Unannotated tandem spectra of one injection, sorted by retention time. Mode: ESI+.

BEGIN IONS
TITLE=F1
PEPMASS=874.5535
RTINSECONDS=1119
86.0969 28
134.9818 5
146.9818 64
184.0730 13
601.5165 21
623.4988 100
747.4927 36
806.5642 26
END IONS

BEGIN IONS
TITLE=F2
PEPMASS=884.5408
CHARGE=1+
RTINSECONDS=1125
124.0370 5
134.9817 49
236.0292 100
671.5007 13
END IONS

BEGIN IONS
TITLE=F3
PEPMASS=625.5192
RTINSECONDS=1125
307.3105 35
308.2945 100
325.3209 39
589.5662 17
END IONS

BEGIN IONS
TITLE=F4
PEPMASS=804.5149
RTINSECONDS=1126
95.0861 4
116.9683 5
134.9817 65
178.0236 11
184.0732 11
195.0361 6
198.0886 14
199.0917 4
206.0187 100
313.2726 4
621.4850 18
649.5164 18
761.5010 4
END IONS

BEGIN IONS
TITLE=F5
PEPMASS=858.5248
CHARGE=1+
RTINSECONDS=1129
124.0370 6
134.9817 53
236.0293 100
645.4838 13
675.5320 4
END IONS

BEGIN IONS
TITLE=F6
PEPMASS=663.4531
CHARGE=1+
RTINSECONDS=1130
100.1124 7
327.0792 6
381.3826 12
383.1400 23
439.2029 50
495.2658 100
551.3280 42
607.3899 9
645.6317 6
END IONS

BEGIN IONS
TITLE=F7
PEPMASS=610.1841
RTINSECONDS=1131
91.0580 5
239.0948 7
285.0094 8
299.0621 5
307.3106 30
308.2935 93
309.2961 25
309.3260 26
310.3090 100
311.3133 30
325.3210 31
326.3249 9
327.3366 29
328.3405 9
355.0695 13
591.5820 7
592.5850 6
END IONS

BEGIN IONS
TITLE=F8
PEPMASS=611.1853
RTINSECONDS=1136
91.0580 42
167.0556 18
168.0558 5
239.0948 28
240.0961 15
285.0096 29
286.0099 23
299.0614 23
300.0627 19
307.3108 25
308.2898 66
309.2975 94
309.3271 17
310.3060 78
311.3130 100
312.3160 13
325.3214 24
326.3246 27
327.3362 25
328.3401 26
344.9767 5
355.0692 28
356.0703 48
374.0801 5
418.9947 5
419.9952 13
592.5841 13
593.5864 6
END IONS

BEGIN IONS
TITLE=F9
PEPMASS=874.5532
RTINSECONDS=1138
86.0970 31
146.9815 59
184.0738 16
313.2733 5
601.5190 11
623.5001 100
747.4924 48
806.5651 29
END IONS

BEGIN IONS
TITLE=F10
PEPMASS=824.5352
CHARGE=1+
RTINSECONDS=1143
85.1018 4
86.0971 39
95.0860 5
109.1015 4
124.9998 4
146.9817 100
162.9552 9
184.0733 74
198.0889 26
441.2369 6
551.5027 29
573.4855 55
697.4777 44
756.5496 39
END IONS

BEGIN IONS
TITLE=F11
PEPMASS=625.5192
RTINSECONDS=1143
307.3105 36
308.2946 100
325.3211 38
589.5662 17
END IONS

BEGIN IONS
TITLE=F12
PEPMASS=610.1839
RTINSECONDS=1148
91.0580 11
167.0553 7
239.0946 14
285.0094 18
299.0616 13
307.3104 30
308.2935 87
309.2968 24
309.3268 25
310.3094 100
311.3134 27
325.3211 28
326.3252 9
327.3369 27
328.3396 6
355.0695 26
418.9953 6
591.5817 8
592.5850 6
END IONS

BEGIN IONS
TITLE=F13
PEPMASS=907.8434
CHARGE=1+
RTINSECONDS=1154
307.3106 43
308.2946 100
325.3210 42
589.5659 34
END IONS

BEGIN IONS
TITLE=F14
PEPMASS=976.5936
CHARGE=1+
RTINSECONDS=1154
86.0970 30
98.9846 5
146.9816 100
577.5190 28
599.5001 57
723.4929 38
782.5681 31
END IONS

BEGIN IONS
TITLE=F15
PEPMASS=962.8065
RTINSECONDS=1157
81.0708 1
83.0863 1
135.1170 1
323.2552 3
324.2583 1
339.2900 3
340.2931 2
661.5369 12
662.5404 27
962.8062 100
END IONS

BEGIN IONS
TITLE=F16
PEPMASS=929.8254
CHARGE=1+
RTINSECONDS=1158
184.0733 23
629.5583 85
929.8242 100
END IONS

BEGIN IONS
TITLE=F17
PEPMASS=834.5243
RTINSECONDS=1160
86.0971 12
124.0370 4
125.0000 5
134.9817 47
146.9817 11
184.0733 85
236.0293 100
621.4845 10
651.5308 11
END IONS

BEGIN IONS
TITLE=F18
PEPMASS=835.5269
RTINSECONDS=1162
86.0970 13
124.0368 6
134.9817 52
146.9817 11
184.0733 71
185.0771 7
236.0292 100
237.0324 15
622.4857 9
652.5271 9
END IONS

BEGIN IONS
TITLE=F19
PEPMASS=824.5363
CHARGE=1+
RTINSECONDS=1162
86.0970 35
109.1013 4
146.9816 100
162.9554 4
184.0732 47
198.0887 8
441.2351 6
551.5034 29
573.4847 54
697.4772 45
756.5499 37
END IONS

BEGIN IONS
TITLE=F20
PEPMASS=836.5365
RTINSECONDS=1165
86.0970 11
124.9999 6
134.9818 7
184.0732 100
236.0293 13
END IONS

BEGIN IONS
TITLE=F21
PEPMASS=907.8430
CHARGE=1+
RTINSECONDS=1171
307.3105 41
308.2946 100
325.3211 41
589.5659 29
END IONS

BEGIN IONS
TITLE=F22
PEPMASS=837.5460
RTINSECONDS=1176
86.0971 11
125.0002 6
134.9818 18
184.0734 100
185.0768 11
236.0294 32
237.0335 5
END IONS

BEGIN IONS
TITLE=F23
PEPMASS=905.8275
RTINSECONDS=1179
307.3110 42
308.2946 100
323.3060 30
324.2896 47
325.3214 36
341.3144 15
589.5665 17
605.5616 28
837.5145 8
END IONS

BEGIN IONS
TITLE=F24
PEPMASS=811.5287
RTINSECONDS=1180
86.0971 9
124.9999 5
134.9818 5
184.0734 100
185.0769 12
236.0293 10
END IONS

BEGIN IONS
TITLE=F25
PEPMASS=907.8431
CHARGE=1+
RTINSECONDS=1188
307.3105 43
308.2946 100
325.3210 41
589.5662 28
END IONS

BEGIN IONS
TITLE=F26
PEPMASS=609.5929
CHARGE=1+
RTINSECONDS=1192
307.3103 30
308.2944 99
309.3261 29
310.3100 100
325.3209 31
327.3366 27
591.5820 10
END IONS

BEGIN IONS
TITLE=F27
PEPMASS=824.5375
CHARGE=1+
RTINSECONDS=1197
86.0971 31
124.9998 4
134.9817 8
146.9817 77
184.0732 100
198.0888 11
236.0289 21
551.5008 23
573.4854 39
697.4761 35
756.5513 24
END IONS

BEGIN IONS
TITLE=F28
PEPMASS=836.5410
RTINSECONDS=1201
86.0970 15
124.0370 5
124.9999 5
134.9817 47
146.9817 16
184.0733 93
236.0293 100
623.5004 7
653.5334 8
END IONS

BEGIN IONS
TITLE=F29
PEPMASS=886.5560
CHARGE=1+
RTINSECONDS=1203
134.9818 47
236.0293 100
673.5168 14
END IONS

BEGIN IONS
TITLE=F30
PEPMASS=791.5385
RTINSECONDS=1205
81.0706 4
92.1047 4
95.0860 11
120.9663 55
164.0083 47
184.0732 53
185.0764 16
186.0781 11
341.3010 7
342.3083 10
578.5218 13
628.5380 19
649.5129 5
650.5198 100
668.5322 4
748.4997 5
791.5328 5
END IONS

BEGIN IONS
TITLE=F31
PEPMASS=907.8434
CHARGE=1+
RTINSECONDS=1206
307.3106 43
308.2946 100
325.3212 40
589.5664 31
END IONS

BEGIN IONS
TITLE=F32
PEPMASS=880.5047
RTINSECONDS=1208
116.9681 9
167.9797 15
185.9900 9
195.0353 11
198.0886 7
200.9522 5
349.2107 7
443.2524 8
463.2192 14
528.2457 14
812.5167 100
END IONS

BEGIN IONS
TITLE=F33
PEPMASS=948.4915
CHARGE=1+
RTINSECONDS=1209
167.9793 18
349.2099 8
463.2222 14
485.2029 8
528.2449 10
769.4757 4
812.5173 100
END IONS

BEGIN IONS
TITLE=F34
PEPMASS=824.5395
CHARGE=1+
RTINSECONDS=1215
86.0971 16
124.0373 4
134.9818 44
146.9818 37
184.0733 55
198.0888 4
236.0293 100
551.5051 8
573.4842 21
697.4756 16
756.5468 15
END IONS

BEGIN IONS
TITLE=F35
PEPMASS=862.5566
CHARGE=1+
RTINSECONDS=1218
124.0372 5
134.9818 47
184.0734 36
236.0293 100
649.5156 8
END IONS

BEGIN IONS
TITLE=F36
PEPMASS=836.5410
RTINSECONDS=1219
86.0972 16
124.0370 5
125.0001 5
134.9818 39
146.9818 16
184.0733 100
236.0293 94
623.4994 6
653.5262 8
END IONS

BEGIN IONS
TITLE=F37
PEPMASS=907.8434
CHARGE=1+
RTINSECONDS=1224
307.3106 40
308.2946 100
325.3210 44
589.5661 32
END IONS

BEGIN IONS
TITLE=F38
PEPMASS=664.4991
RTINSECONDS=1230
92.1045 4
100.1125 3
313.2726 6
314.2763 5
323.2502 4
324.2598 5
351.2282 4
365.3587 4
381.3839 5
383.1403 5
384.1446 5
425.1917 3
439.2024 16
440.2048 32
495.2657 26
496.2689 64
551.3283 5
552.3334 31
608.3989 4
612.8409 4
646.6326 7
664.4904 100
END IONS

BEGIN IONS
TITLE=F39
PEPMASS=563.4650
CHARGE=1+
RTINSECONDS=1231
81.0708 20
83.9657 11
85.9338 12
97.1017 12
155.1566 12
167.7963 13
177.7861 13
280.2636 15
281.2950 23
282.2792 60
307.3103 18
308.2941 100
313.2715 27
413.7588 15
END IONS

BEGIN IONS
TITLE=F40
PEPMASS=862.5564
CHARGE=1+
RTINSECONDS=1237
124.0371 4
134.9818 53
184.0733 17
236.0293 100
649.5151 8
END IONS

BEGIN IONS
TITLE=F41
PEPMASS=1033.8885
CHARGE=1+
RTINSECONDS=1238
131.0545 2
166.8099 2
191.1022 2
425.8829 2
521.7338 2
705.5886 36
733.6227 42
1033.8865 100
END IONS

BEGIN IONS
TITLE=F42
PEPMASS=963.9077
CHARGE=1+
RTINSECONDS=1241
100.1125 36
117.1393 5
364.3566 26
381.3836 100
645.6286 74
662.5411 7
663.5410 8
END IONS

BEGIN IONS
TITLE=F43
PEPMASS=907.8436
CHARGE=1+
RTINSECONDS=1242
307.3106 42
308.2946 100
325.3210 45
589.5665 33
677.5509 5
END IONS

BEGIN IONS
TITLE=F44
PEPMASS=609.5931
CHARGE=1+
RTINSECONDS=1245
307.3104 26
308.2944 97
309.3260 30
310.3099 100
325.3208 27
327.3366 27
591.5817 10
END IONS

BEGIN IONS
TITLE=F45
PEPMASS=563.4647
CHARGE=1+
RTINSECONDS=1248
92.1048 4
119.1031 2
280.2619 3
281.2950 3
282.2787 14
307.3083 4
308.2935 22
313.2724 4
325.3179 3
360.0851 2
448.4687 2
563.4614 100
END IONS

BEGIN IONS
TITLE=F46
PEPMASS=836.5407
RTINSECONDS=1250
86.0970 8
124.0368 5
134.9816 44
146.9816 17
184.0733 20
236.0292 100
623.5014 9
653.5347 9
END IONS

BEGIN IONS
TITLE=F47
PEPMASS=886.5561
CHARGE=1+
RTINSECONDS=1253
124.0370 5
134.9817 49
236.0292 100
673.5159 11
END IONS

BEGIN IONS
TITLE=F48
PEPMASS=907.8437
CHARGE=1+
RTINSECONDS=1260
307.3105 43
308.2946 100
325.3210 47
589.5663 33
END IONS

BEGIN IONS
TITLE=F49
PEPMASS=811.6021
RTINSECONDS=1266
86.0971 17
125.0000 5
146.9817 25
184.0733 100
606.5537 7
628.5337 15
752.5242 4
END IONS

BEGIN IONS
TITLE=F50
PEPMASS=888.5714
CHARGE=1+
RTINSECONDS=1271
124.0369 6
134.9817 46
184.0731 5
236.0293 100
675.5287 11
END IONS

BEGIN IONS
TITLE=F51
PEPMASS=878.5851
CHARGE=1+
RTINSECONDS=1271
86.0971 29
95.0858 5
146.9816 100
605.5490 30
627.5308 72
751.5255 50
810.5991 39
END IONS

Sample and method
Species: Homo sapiens
MS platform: Exactive (Thermo Scientific)
This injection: strain: HepG2; treatment: untreated control; extract: chloroform/methanol; material: hepatoma cells
Dataset: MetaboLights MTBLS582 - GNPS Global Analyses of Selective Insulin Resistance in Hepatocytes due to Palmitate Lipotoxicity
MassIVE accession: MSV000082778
